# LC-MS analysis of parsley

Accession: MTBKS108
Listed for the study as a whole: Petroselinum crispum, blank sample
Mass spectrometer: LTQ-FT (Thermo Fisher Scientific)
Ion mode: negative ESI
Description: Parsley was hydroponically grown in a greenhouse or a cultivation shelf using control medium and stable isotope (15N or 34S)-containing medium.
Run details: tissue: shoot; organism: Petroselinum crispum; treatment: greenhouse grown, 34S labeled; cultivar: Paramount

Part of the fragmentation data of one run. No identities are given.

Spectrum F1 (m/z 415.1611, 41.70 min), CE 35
131.0350(18);
143.0906(10);
149.0201(100);
153.0466(7);
161.0293(8);
191.1201(28);
211.0768(6);
220.9811(21);
250.9801(18);
293.1607(14);
311.1482(13);
371.1419(46);
396.2008(13);
397.1890(25)

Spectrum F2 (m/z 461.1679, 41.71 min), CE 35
148.9764(6);
233.0249(5);
293.0970(10);
299.0797(6);
329.2093(10);
367.1800(15);
415.1834(100)

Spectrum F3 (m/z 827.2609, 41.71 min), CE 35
411.0988(39);
471.2568(23);
487.4015(23);
488.1729(20);
601.1918(23);
618.3635(23);
646.7182(46);
650.3314(22);
651.3657(62);
747.3484(23);
783.1310(100);
791.1993(20);
808.4784(40);
809.3472(59)

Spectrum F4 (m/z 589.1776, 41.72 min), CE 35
241.1260(6);
373.2103(23);
399.2284(24);
400.3373(5);
417.2211(100);
418.2183(16);
527.2603(26);
528.2661(7);
529.2284(28);
530.3277(7);
545.2387(41);
546.2947(9);
571.2003(38);
572.2568(10)

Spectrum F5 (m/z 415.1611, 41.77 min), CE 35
130.9126(18);
143.0378(9);
148.9726(100);
160.9634(8);
191.0630(33);
211.0812(4);
220.8873(24);
250.8549(20);
293.0501(15);
311.0445(9);
371.2003(34);
396.2814(28);
397.3230(30)

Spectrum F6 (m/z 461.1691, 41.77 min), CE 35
149.0187(11);
191.0768(6);
293.1158(11);
299.1405(8);
329.2429(10);
367.1350(15);
373.2108(5);
415.1870(100)

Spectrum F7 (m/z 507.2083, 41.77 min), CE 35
447.3896(4);
461.2566(100);
489.2079(10)

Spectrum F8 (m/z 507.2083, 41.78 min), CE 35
448.3649(7);
449.4923(4);
462.3703(21);
463.2779(100);
465.2552(7);
490.3286(8);
491.3385(14)

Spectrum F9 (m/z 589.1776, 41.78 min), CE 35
241.1220(6);
373.2031(22);
399.1896(26);
400.3093(5);
417.2066(100);
418.2172(16);
527.2397(24);
528.4202(10);
529.2797(28);
530.2348(7);
545.2252(42);
546.3544(9);
571.2161(38);
572.2566(9)

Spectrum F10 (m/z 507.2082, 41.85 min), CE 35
461.2048(100)

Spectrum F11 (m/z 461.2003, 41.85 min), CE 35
142.9739(6);
149.0138(39);
160.9158(7);
191.0500(18);
220.9677(8);
233.0649(6);
235.0847(4);
251.0183(9);
293.1548(24);
299.1817(8);
311.0359(9);
329.1224(12);
367.1419(20);
415.2369(100)

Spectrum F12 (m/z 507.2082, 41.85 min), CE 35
462.2641(18);
463.2725(100);
465.1705(5);
491.3474(7)

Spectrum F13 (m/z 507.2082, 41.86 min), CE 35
448.4879(6);
461.7053(34);
462.3716(100);
490.3513(6)

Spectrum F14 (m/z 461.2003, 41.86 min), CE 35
148.9496(40);
160.9524(18);
191.0372(22);
220.7648(8);
233.1636(8);
283.0609(100);
293.1420(17);
294.1836(9);
301.0363(16);
303.1888(16);
330.9772(38);
375.2396(18);
416.2365(16);
417.2827(9)

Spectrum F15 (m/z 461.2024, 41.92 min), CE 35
142.9635(11);
148.9622(100);
160.9025(14);
191.1196(54);
221.2662(11);
233.0858(19);
235.1562(17);
250.8367(28);
293.1755(92);
311.1225(23);
329.1897(40);
367.1833(66);
415.2167(81);
443.2890(9)

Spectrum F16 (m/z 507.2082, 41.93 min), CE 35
448.2519(9);
462.2447(100);
464.3058(4);
490.3528(16)

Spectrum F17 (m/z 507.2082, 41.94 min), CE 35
333.3254(5);
347.2184(18);
447.0873(4);
449.2318(5);
462.4198(53);
463.3264(100);
465.2390(10);
490.5688(6);
491.2680(20)

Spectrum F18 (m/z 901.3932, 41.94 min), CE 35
439.2158(100);
447.2025(13);
460.8679(16);
563.0717(11);
678.7126(12);
725.3154(24);
738.2985(12);
795.3318(11);
811.3424(13);
841.5809(16);
857.1135(99);
857.7837(13);
878.4941(21);
883.1376(78)

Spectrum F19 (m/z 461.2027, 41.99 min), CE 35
148.9301(69);
160.9715(16);
191.0625(24);
233.0543(21);
235.1126(31);
250.9451(17);
293.1108(56);
299.0618(7);
310.7508(14);
329.1806(60);
367.2133(100);
415.1597(33);
417.2923(10);
443.3947(12)

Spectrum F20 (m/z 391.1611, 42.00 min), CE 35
345.2168(100);
373.3156(33)

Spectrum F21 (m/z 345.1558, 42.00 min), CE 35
100.8812(5);
112.9145(7);
161.0016(56);
183.0523(100)

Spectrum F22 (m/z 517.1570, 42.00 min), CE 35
164.0241(45);
179.0926(100);
337.1201(16);
341.1629(13);
353.1706(4);
354.2012(10);
399.1867(10);
417.2123(11);
459.0891(12);
471.2528(5);
473.0695(7);
499.3000(16)

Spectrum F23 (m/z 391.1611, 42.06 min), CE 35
345.1369(100);
373.2890(18)

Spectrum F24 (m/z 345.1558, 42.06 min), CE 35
113.0314(7);
143.0213(6);
159.0309(5);
160.9496(53);
183.1082(100)

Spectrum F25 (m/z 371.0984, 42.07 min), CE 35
231.0677(4);
249.0488(100)

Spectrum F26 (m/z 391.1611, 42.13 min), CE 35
345.1297(100);
373.3340(22)

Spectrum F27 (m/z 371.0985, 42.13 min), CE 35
231.1231(5);
249.0220(100)

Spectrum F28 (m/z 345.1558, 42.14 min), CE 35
101.0197(5);
112.9811(5);
142.9422(5);
160.9997(62);
183.0374(100)

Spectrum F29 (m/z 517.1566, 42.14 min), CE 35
179.1098(6);
399.1190(88);
417.2539(38);
459.2307(38);
473.1692(100);
499.2307(87)

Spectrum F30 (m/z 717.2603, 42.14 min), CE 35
350.3052(23);
417.2980(23);
447.1299(22);
492.5347(25);
532.1636(60);
537.1379(33);
540.3007(28);
555.3134(39);
671.4597(23);
673.1889(97);
681.4255(28);
698.3076(100);
699.3090(86);
707.9399(21)

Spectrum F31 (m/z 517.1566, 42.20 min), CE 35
399.1503(78);
417.1724(28);
459.2153(25);
473.2034(100);
499.1957(76)

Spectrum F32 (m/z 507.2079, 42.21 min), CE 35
461.1721(100);
489.3676(5)

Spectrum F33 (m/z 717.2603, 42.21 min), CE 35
272.9459(12);
466.0779(20);
501.3723(16);
513.4176(14);
539.2015(11);
540.6566(12);
555.5648(12);
595.3187(14);
631.3087(14);
642.7355(20);
657.3599(11);
673.1816(100);
698.5093(100);
699.4589(47)

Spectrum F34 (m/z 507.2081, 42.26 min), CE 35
461.1783(100);
489.3200(7)

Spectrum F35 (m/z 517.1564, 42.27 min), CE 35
399.2659(71);
400.2247(26);
417.2672(24);
418.2413(10);
459.2417(11);
460.3578(4);
473.2556(100);
474.2211(42);
499.2717(63);
500.2248(31)

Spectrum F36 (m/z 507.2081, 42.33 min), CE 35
157.0789(8);
311.1970(7);
327.3376(11);
331.3856(28);
335.1144(8);
345.2585(37);
383.0164(17);
445.2923(11);
447.4450(32);
461.2809(61);
463.1848(28);
487.3656(22);
488.3878(15);
489.2841(100)

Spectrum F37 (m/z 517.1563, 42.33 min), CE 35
399.2263(65);
400.2605(17);
417.2250(21);
418.3519(6);
459.2272(7);
473.2181(100);
474.1569(28);
499.1220(63);
500.1804(21)

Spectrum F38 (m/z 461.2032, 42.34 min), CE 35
148.9158(20);
161.0835(7);
191.1011(19);
233.0234(27);
235.1791(17);
250.9297(4);
293.0748(100);
299.1769(7);
311.3154(7);
329.1146(41);
367.1160(88);
415.2250(6);
443.2372(15)

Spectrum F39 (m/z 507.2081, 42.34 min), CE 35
347.2621(10);
463.2072(100);
491.3922(4)

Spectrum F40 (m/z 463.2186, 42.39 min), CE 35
143.0296(12);
148.8737(100);
160.8441(10);
179.0315(12);
191.0715(53);
220.9429(12);
233.0978(21);
251.0174(26);
293.1406(47);
294.1803(18);
301.1139(19);
330.0782(6);
331.2171(44);
444.1682(6)

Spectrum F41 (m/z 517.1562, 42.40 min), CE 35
399.1714(67);
400.2847(29);
417.1940(23);
418.3147(10);
459.1987(5);
473.2477(100);
474.1688(50);
499.1697(59);
500.1530(35)

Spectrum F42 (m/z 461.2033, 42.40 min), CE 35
149.0559(16);
161.0201(18);
190.9750(10);
232.9830(21);
235.1198(20);
293.1870(76);
299.0685(35);
311.0950(8);
329.2371(61);
340.9923(6);
367.1528(100);
415.2361(6);
443.1205(11);
446.2867(5)

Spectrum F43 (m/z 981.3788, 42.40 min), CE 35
309.2693(28);
385.2074(26);
516.2737(52);
517.1426(59);
568.4794(68);
646.7507(23);
698.9014(21);
759.2891(36);
805.0808(100);
861.4807(29);
886.2612(29);
921.5815(51);
962.2202(35);
963.7120(27)

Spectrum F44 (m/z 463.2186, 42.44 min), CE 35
148.9890(100);
161.1054(11);
179.0400(15);
191.0161(44);
233.0600(23);
250.8036(16);
293.1513(46);
294.0631(14);
301.2081(16);
330.3839(11);
331.2429(33);
366.9720(9);
368.2553(9);
416.2740(10)

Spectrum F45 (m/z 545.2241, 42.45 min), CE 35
192.9586(100);
235.0727(28);
337.0761(93);
355.0961(22);
417.3575(5);
418.2398(6)

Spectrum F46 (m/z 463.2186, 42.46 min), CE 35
143.0736(15);
148.9516(100);
150.0211(17);
160.9032(23);
179.0146(16);
191.0397(45);
251.0692(13);
289.2468(22);
293.1663(26);
301.2087(13);
308.0967(17);
331.1797(38);
332.2883(23);
446.4077(13)

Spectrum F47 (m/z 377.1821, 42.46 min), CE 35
197.0820(32);
215.2319(95);
243.0692(12);
257.2324(5);
273.1851(6);
295.3275(8);
311.1918(9);
316.2984(7);
331.3244(7);
333.2441(8);
341.0983(16);
347.2016(9);
359.2950(100);
361.7322(6)

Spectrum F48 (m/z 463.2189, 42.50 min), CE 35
142.9866(10);
148.9997(100);
160.9005(21);
191.0585(45);
233.1886(21);
235.1558(9);
250.8940(12);
293.0630(53);
294.2318(23);
301.2071(27);
330.1894(14);
331.2170(40);
367.1718(11);
368.0992(32)

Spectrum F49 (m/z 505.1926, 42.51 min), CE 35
325.1705(5);
343.1530(6);
459.2916(100);
487.2763(13);
490.1544(12)

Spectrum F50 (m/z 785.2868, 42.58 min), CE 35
447.1818(33);
563.6867(29);
564.4346(16);
603.1286(15);
605.4471(22);
609.2805(84);
617.2042(21);
623.1415(57);
662.2548(100);
705.1036(21);
707.2957(14);
749.5745(17);
766.3347(21);
767.5049(62)

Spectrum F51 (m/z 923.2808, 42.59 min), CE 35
417.3947(19);
599.2506(80);
629.2676(100);
671.3527(43);
717.4769(70);
738.4080(48);
747.7359(19);
761.2274(69);
791.4321(27);
861.2059(22);
863.2532(57);
876.6182(26);
905.1511(98)

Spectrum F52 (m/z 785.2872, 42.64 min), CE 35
325.1580(9);
385.2733(13);
459.4221(9);
564.5958(11);
591.4680(38);
608.9139(100);
609.5656(32);
621.3419(9);
622.6002(10);
661.0041(11);
723.7303(9);
740.9465(7);
766.0538(17);
767.3971(43)

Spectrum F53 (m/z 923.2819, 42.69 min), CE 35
474.3899(100);
482.1314(33);
622.6556(36);
630.4517(27);
648.1954(62);
742.8366(41);
745.4210(46);
906.2045(27)

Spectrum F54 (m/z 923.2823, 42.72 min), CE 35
399.0294(65);
599.3187(23);
610.4473(24);
629.2037(61);
747.1326(63);
758.7551(16);
831.3159(77);
879.3897(59);
905.1760(100)

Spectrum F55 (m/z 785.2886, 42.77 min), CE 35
259.0404(10);
284.0641(11);
431.1401(9);
447.3741(37);
449.3442(9);
485.4290(9);
567.3154(23);
609.3692(100);
653.4698(14);
662.3480(11);
737.4489(29);
741.7520(10);
765.4404(10);
767.5685(34)

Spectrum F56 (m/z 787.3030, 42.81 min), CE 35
299.0009(13);
399.2983(20);
401.2112(13);
563.5858(56);
588.8661(10);
593.3307(17);
607.0562(20);
607.7642(26);
609.6357(26);
611.4473(100);
625.5840(9);
656.9277(20);
725.4057(19);
769.3062(79)

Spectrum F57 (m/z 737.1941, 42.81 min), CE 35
281.0891(16);
293.1971(15);
308.9952(37);
312.0413(36);
327.1646(48);
339.1559(100);
573.1470(24);
574.3149(92);
575.2188(73);
600.2571(12);
616.2805(13);
676.4454(20);
692.3550(11);
719.3406(31)

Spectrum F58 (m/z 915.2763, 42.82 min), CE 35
376.1951(33);
563.4532(22);
591.0142(33);
645.1290(89);
739.5850(100);
752.9312(30)

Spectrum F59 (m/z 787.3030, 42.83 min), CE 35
449.5264(18);
467.0654(11);
551.7336(26);
581.6633(13);
605.4843(12);
607.4056(76);
609.7329(18);
611.3853(100);
703.6998(11);
707.3424(16);
725.0738(9);
727.5881(9);
768.8476(60);
769.6057(69)

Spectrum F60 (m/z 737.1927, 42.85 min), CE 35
274.2478(16);
327.1866(55);
339.1918(97);
561.4105(23);
573.1095(23);
574.3188(79);
575.2817(76);
603.3314(29);
645.4705(100);
663.5104(25);
677.3339(22);
693.2300(21);
718.9837(79);
719.5849(15)

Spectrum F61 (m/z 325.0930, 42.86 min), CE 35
101.0007(12);
101.9947(5);
112.9180(8);
119.0267(47);
120.0081(27);
121.0059(16);
158.9869(7);
160.0634(6);
161.0232(39);
162.0103(20);
163.0144(100);
164.0097(54);
165.0282(39)

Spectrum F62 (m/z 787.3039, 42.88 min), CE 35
337.1820(10);
399.1887(21);
463.4203(9);
563.3759(8);
589.1943(22);
593.5137(9);
607.4694(8);
611.3618(100);
654.5370(10);
709.6390(16);
725.3540(8);
742.9937(8);
768.7125(27);
769.6716(34)

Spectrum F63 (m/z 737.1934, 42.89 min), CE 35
327.2492(47);
339.1532(68);
509.5176(37);
561.3004(33);
572.7848(28);
574.3345(100);
575.2277(97);
603.6284(23);
615.9408(23);
631.1043(22);
644.9401(42);
693.4888(19);
718.5601(38);
719.2509(36)

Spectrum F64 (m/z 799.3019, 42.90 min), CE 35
298.9595(7);
577.2431(7);
595.3117(22);
622.4501(45);
623.4278(19);
637.1779(94);
661.3152(9);
676.8437(8);
738.5150(18);
754.7013(9);
755.4905(100);
769.2117(10);
780.5292(12);
781.3931(11)

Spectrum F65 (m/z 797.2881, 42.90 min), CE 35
238.9887(20);
268.0764(78);
268.9527(31);
281.0239(28);
283.1173(16);
311.3448(19);
323.1950(18);
575.2640(30);
579.3953(29);
603.7300(26);
617.3948(19);
621.3826(91);
683.2553(17);
779.2922(100)

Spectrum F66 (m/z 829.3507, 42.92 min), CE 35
300.2576(18);
325.1985(81);
473.4112(26);
503.2261(24);
621.7967(15);
649.3964(99);
652.3028(13);
653.3979(76);
667.3300(19);
685.3306(15);
751.5561(11);
785.2961(23);
810.3305(28);
811.3749(100)

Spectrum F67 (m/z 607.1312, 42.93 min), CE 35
269.0674(100)

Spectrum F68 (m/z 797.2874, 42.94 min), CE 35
267.8870(32);
269.1919(19);
283.1441(23);
594.5843(13);
620.2828(19);
621.3820(100);
633.2526(20);
635.3073(24);
639.6456(11);
651.3718(11);
675.9188(11);
677.5615(13);
753.2314(40);
779.4824(72)

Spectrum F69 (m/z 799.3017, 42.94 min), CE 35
299.2920(19);
325.2112(22);
595.3633(32);
622.7485(67);
637.3270(84);
651.1083(18);
676.1746(18);
677.5612(17);
683.1972(12);
754.5620(25);
755.4752(100);
763.0462(11);
780.9519(68);
781.6169(22)

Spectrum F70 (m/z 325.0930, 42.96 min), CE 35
100.9167(12);
113.0449(7);
119.0507(58);
159.0121(6);
160.9454(44);
162.9892(100)

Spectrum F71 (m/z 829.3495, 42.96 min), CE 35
299.1340(35);
300.1144(20);
325.0903(100);
473.4579(15);
502.8196(13);
505.2020(14);
617.3489(13);
649.6661(23);
653.3482(50);
667.3967(26);
784.0632(9);
785.3743(36);
810.2432(15);
811.3237(50)

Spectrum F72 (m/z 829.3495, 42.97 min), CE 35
299.2027(46);
300.2130(48);
301.1740(38);
492.2454(47);
549.1924(28);
653.3772(74);
668.3304(27);
714.5663(26);
737.3928(35);
740.5275(49);
750.5925(38);
751.7451(27);
811.8922(100);
812.7349(70)

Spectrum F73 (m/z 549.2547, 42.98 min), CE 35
503.2374(100)

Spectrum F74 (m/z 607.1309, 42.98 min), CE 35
269.0270(100)

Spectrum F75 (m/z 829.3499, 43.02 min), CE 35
282.2471(5);
283.2890(5);
284.0962(8);
284.9952(7);
299.0870(28);
300.1824(25);
301.1817(11);
325.1701(100);
473.2665(6);
649.3330(11);
653.3469(17);
667.4185(10);
785.2938(5);
810.9637(26)

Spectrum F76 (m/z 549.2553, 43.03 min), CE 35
503.2220(100)

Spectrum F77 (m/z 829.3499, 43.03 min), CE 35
284.0862(24);
299.1068(44);
300.1543(34);
462.4138(16);
579.5564(20);
649.5721(17);
654.4875(100);
655.1396(16);
668.4566(65);
711.8881(22);
732.2535(25);
770.6329(21);
799.1525(26);
812.3937(49)

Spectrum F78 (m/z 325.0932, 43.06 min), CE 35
101.0115(11);
113.0365(9);
119.0776(65);
142.9801(4);
158.9816(6);
161.0424(51);
162.9904(100)

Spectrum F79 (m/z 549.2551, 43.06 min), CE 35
503.1889(100)

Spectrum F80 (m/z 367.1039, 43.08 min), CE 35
118.9225(100);
163.1220(8);
191.1033(6)

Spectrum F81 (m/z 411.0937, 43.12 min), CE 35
207.0849(4);
231.0938(15);
249.1445(7);
364.9845(8);
367.0965(100)

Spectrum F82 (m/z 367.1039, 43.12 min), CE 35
118.9208(100);
163.0234(9)

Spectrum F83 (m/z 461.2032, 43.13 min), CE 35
148.9093(23);
161.0488(16);
191.1129(15);
233.1007(22);
235.1124(22);
250.9745(6);
293.1246(58);
329.1158(71);
367.2395(100);
443.2145(10)

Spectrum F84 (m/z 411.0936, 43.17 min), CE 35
145.0126(4);
249.1764(12);
261.1321(7);
287.1833(7);
313.9852(5);
331.2540(7);
367.2172(100);
375.0511(12);
380.3311(9);
393.4319(28);
396.4711(10);
402.2076(15)

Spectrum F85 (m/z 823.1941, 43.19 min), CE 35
337.1899(8);
367.1520(63);
410.8713(100);
417.1701(14);
630.3067(16);
660.5060(9);
687.3839(11);
691.1794(10);
725.2275(68);
733.2833(14);
775.4016(8);
779.3409(44);
793.3435(14);
805.2766(30)

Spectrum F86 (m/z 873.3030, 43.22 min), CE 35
535.5876(15);
547.4088(14);
625.4129(19);
693.4770(14);
696.8325(20);
697.6528(19);
710.6901(55);
711.4793(27);
749.2573(14);
780.3992(22);
785.3488(13);
829.3044(100);
853.5278(12);
855.0153(22)

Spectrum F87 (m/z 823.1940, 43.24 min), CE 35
337.3917(7);
367.1365(40);
410.9648(85);
463.2787(8);
477.3751(7);
489.1855(27);
646.5405(13);
647.5177(10);
687.2589(10);
725.2025(100);
733.2493(6);
778.3586(10);
779.3187(35);
805.2876(27)

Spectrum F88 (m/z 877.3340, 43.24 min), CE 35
410.9789(24);
465.0670(39);
520.0941(22);
539.5171(14);
642.3920(15);
697.3384(22);
715.1310(17);
746.4838(19);
747.1209(99);
789.0240(100);
791.0086(31);
832.9628(65);
845.2893(12);
859.3533(74)

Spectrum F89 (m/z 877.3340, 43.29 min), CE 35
465.1951(30);
521.2776(14);
697.5923(19);
705.2548(14);
715.5371(13);
741.3689(19);
747.1404(100);
759.4566(14);
778.7370(18);
787.4606(22);
789.1425(94);
791.1393(42);
833.0978(65);
859.3706(93)

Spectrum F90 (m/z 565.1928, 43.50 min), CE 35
327.1318(64);
339.1966(100);
356.3171(8);
356.9407(11)

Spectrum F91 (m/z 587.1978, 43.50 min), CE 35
173.0555(11);
413.2767(55);
431.2069(100);
449.2141(18)
